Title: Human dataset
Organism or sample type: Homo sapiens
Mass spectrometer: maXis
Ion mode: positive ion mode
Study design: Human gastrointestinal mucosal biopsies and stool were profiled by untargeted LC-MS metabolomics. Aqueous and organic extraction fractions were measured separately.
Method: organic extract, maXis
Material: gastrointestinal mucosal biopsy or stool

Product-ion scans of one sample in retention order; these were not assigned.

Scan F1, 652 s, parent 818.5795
strong (>30%): 184.0720
medium (5-30%): 185.0761 633.5738
weak (<5%): 264.2639 265.2547 631.5602 632.5604 634.5786 815.6885 816.6932

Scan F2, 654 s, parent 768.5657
strong (>30%): 146.9840 164.0078 184.0759 627.5356 629.5543 631.5678
medium (5-30%): 135.1163 605.5611 709.5190 766.5569

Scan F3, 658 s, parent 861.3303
strong (>30%): 184.0736 204.0848 605.5425
medium (5-30%): 97.0999 138.0510 168.0647 337.2719 366.1477 603.5428 604.5242

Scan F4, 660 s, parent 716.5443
strong (>30%): 264.2614
medium (5-30%): 184.0687 252.2612 265.2626 282.2717 506.4773 518.4777 519.4806 536.4879 537.4894

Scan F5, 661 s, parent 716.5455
strong (>30%): 264.2610
medium (5-30%): 184.0675 252.2607 265.2632 282.2708 506.4779 518.4769 519.4794 536.4883 698.5338

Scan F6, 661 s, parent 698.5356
strong (>30%): 184.0676 264.2593
medium (5-30%): 252.2608 265.2592 272.2505 282.2783 415.2006 518.4740 622.0070 659.2726

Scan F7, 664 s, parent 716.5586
strong (>30%): 264.2659
medium (5-30%): 252.2655 265.2686 272.2560 282.2761 506.4859 518.4869 519.4896 536.4963 537.4994

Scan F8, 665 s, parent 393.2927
strong (>30%): 393.2923
medium (5-30%): 144.9823 156.9772 254.0473 275.1178 281.1671 291.7277 328.1089 391.2396 391.3712

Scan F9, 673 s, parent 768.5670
strong (>30%): 146.9804 184.0698 563.5292 631.5499 709.4990 768.5702
medium (5-30%): 120.9691 627.5203 629.5332 710.4983

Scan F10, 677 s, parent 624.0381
strong (>30%): 622.0334
medium (5-30%): 477.9924 540.0070 558.0190
weak (<5%): 331.9576 393.9727 413.9785 415.9726 455.9885 624.0383

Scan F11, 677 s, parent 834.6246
strong (>30%): 146.9870 184.0801 651.5529
medium (5-30%): 185.0826 204.0937 629.5687 652.5535 775.5479 776.5515 834.6217

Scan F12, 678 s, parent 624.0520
strong (>30%): 622.0494
medium (5-30%): 478.0049 540.0231
weak (<5%): 331.9638 393.9832 456.0021 476.0115 541.0256 558.0336 624.0536

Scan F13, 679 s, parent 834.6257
strong (>30%): 184.0793 651.5531
medium (5-30%): 146.9875 186.0840 222.0948 629.5733 652.5606 653.5613 775.5495 834.6251

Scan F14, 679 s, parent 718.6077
strong (>30%): 184.0793
medium (5-30%): 185.0841 266.2913 272.2635 284.3042 538.5377 539.5378 540.5477 556.5441 557.5510

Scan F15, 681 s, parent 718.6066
strong (>30%): 184.0801 538.5369
medium (5-30%): 264.2790 266.2908 282.2885 284.3033 520.5229 539.5399 556.5486 557.5518

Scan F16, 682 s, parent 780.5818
strong (>30%): 184.0737
medium (5-30%): 146.9819 185.0770 389.3040 390.3077 392.2912 723.4924
weak (<5%): 124.9996 264.2697 307.3003

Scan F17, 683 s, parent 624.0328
strong (>30%): 622.0281
medium (5-30%): 477.9888 540.0042 558.0157
weak (<5%): 331.9494 351.9594 393.9699 455.9860 475.9933 624.0321

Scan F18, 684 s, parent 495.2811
strong (>30%): 495.2810
medium (5-30%): 109.0992 160.8774 161.1423 172.1411 184.0682 185.0680 198.0823 201.9278 379.2584

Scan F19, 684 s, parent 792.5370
strong (>30%): 184.0671 605.5266 606.5317
medium (5-30%): 185.0688 265.2431 267.2607 339.2756 341.2918 352.2712 607.5334

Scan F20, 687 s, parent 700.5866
strong (>30%): 264.2751
medium (5-30%): 184.0774 252.2736 265.2782 282.2856 313.2820 502.5094 520.5172 682.5740 683.5770

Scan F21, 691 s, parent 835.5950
strong (>30%): 184.0729
medium (5-30%): 146.9820 185.0751 651.5297 652.5315 775.5216 835.5983
weak (<5%): 186.0764 630.5471 747.4797

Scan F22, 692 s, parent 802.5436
strong (>30%): 184.0752 619.4770
medium (5-30%): 146.9843 597.4891 620.4804 659.6022 743.4669 744.4757 745.4850 802.5448

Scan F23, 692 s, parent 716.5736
strong (>30%): 184.0751 264.2715
medium (5-30%): 252.2701 265.2723 272.2580 282.2786 507.4992 518.4985 536.5062 698.5609

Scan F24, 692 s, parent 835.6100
strong (>30%): 184.0756
medium (5-30%): 146.9834 185.0786 208.0014 629.5520 630.5649 651.5414 652.5417 775.5328 835.6071

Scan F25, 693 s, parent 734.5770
strong (>30%): 184.0754
medium (5-30%): 125.0001 185.0777 264.2708 339.2926 734.5742
weak (<5%): 53.0296 268.2666 340.2953 533.5234

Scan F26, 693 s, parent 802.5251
strong (>30%): 184.0723 619.4628
medium (5-30%): 146.9804 264.2643 313.2720 597.4839 620.4637 743.4508 744.4572 802.5242

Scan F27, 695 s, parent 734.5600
strong (>30%): 184.0719
medium (5-30%): 125.0006 185.0737 186.0766 339.2840 340.2866 734.5642
weak (<5%): 250.2570 307.3018 454.3037

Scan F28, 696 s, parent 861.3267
strong (>30%): 184.0707 204.0856 605.5428
medium (5-30%): 126.0510 135.1113 138.0536 168.0631 677.5365 678.5470 738.2618

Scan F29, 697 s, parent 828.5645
strong (>30%): 184.0765
medium (5-30%): 125.0029 146.9849 185.0780 629.5674 645.4946 646.4971 769.4860 770.4919 828.5651

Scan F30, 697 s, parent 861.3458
strong (>30%): 184.0775 204.0895 605.5585
medium (5-30%): 127.0590 186.0773 265.0153 350.1533 603.5434 677.5550 715.3020

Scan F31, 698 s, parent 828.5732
strong (>30%): 146.9862 184.0787 645.5015 769.4971 828.5767
medium (5-30%): 185.0806 623.5183 646.5068 647.5090 770.5007

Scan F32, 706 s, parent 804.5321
strong (>30%): 146.9789 184.0695 621.4700 804.5319
medium (5-30%): 599.4882 622.4722 745.4588 746.4609
weak (<5%): 600.4924 747.4678

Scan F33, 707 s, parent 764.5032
strong (>30%): 184.0692 623.4877 624.4907
medium (5-30%): 146.9787 185.0727 239.2301 583.4544 625.4938 707.4441 709.4944

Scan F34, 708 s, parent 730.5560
strong (>30%): 184.0697 339.2806
medium (5-30%): 146.9783 307.2892 340.2827 392.2845 523.4636 590.5519 669.4231 728.4954

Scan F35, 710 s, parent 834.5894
strong (>30%): 184.0728
medium (5-30%): 146.9805 185.0750 651.5286 652.5326 775.5175 776.5214 834.5938
weak (<5%): 575.4959 629.5378

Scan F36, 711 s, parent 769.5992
strong (>30%): 184.0769
medium (5-30%): 146.9848 185.0799 563.5433 627.5402 631.5696 632.5840 709.5223 710.5231 766.5494

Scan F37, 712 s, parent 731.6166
strong (>30%): 184.0781 339.2982
medium (5-30%): 146.9875 340.2997 392.3008
weak (<5%): 125.0051 135.1189 185.0817 307.3050 589.5693

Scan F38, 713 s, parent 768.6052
strong (>30%): 184.0786
medium (5-30%): 146.9860 561.4924 625.5303 627.5447 631.5769 709.5301 710.5378 766.5486 768.6044

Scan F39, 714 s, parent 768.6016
strong (>30%): 184.0784
medium (5-30%): 146.9867 185.0842 195.0104 563.5559 583.4878 629.5599 631.5798 709.5328 710.5292

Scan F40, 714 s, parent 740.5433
strong (>30%): 184.0781 313.2822 599.5179 600.5244
medium (5-30%): 133.1068 239.2460 314.2854 330.2845 361.2824 601.5331

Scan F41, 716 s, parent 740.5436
strong (>30%): 184.0791 313.2815 599.5197 600.5219
medium (5-30%): 123.1229 133.1055 161.1380 330.2911 601.5259 603.5533

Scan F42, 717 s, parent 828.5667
strong (>30%): 146.9847 184.0771 645.4979 646.5006 769.4897 770.4927 828.5665
medium (5-30%): 623.5145 624.5192 647.4980

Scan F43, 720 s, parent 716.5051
strong (>30%): 575.4896 576.4923
medium (5-30%): 109.1001 239.2325 282.2717 306.2722 577.4959
weak (<5%): 95.0832 184.0692 263.2295

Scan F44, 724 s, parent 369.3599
strong (>30%): 133.1054 135.1211 147.1202 149.1362 161.1365 369.3585
medium (5-30%): 119.0884 123.1208 175.1526 215.1832

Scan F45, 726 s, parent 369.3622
strong (>30%): 105.0735 109.1044 135.1204 147.1210 161.1365 369.3601
medium (5-30%): 133.1051 149.1366 175.1528 215.1854

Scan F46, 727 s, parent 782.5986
strong (>30%): 184.0832 185.0830
medium (5-30%): 125.0046 782.5953
weak (<5%): 98.9878 104.1109 166.0680 186.0837 496.3531

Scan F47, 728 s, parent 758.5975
strong (>30%): 184.0827
medium (5-30%): 125.0048 185.0834 758.5954
weak (<5%): 186.0841 496.3542

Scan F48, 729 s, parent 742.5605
strong (>30%): 184.0799 601.5375 602.5413
medium (5-30%): 109.1043 123.1215 263.2464 306.2871 337.2841 603.5456 605.5728

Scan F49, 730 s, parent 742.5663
strong (>30%): 184.0812 601.5423 602.5458
medium (5-30%): 109.1042 121.1077 149.1366 263.2466 265.2587 339.3039 603.5518

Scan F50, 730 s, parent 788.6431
strong (>30%): 184.0810
medium (5-30%): 185.0841 186.0857 478.3470 502.3484 503.3529 575.5221
weak (<5%): 479.3504 576.5283 605.5723

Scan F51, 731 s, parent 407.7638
strong (>30%): 125.0044 140.9929 163.0228 171.0020 181.0313 184.0820 185.0192 189.0139 225.0501 240.1081

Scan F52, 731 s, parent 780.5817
strong (>30%): 184.0812
medium (5-30%): 146.9882 575.5250 597.5082 598.5112 721.5049 722.5084 780.5806
weak (<5%): 185.0841 576.5266

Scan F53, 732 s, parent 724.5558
strong (>30%): 361.2870 364.2755
medium (5-30%): 171.1264 184.0807 203.1877 266.2922 269.2365 279.2804 362.2923 583.5294

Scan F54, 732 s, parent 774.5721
strong (>30%): 184.0810 385.2885
medium (5-30%): 125.0042 146.9870 185.0843 386.2932 390.2900 598.4957 758.5926 772.6491

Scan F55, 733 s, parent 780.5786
strong (>30%): 146.9875 184.0805 597.5056 780.5776
medium (5-30%): 575.5230 576.5245 598.5086 721.5027 722.5050
weak (<5%): 185.0827

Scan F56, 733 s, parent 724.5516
strong (>30%): 361.2867 362.2892
medium (5-30%): 184.0787 203.1861 266.2935 269.2360 279.2762 364.2724 365.2754 583.5251

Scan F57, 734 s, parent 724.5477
strong (>30%): 361.2842 364.2711
medium (5-30%): 107.0895 203.1860 266.2924 269.2341 279.2748 362.2874 365.2737 583.5236

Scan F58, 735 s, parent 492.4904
strong (>30%): 236.2430
medium (5-30%): 95.0714 125.0054 224.2446 237.2491 252.2725 254.2552 264.2755 265.2833 490.4722

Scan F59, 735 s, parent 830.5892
strong (>30%): 146.9872 184.0794 647.5193 648.5256 771.5143 830.5859
medium (5-30%): 185.0845 625.5349 649.5336 772.5137

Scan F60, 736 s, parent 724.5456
strong (>30%): 361.2824
medium (5-30%): 185.1382 203.1854 266.2906 279.2749 362.2854 364.2702 438.3072 583.5220 585.5352
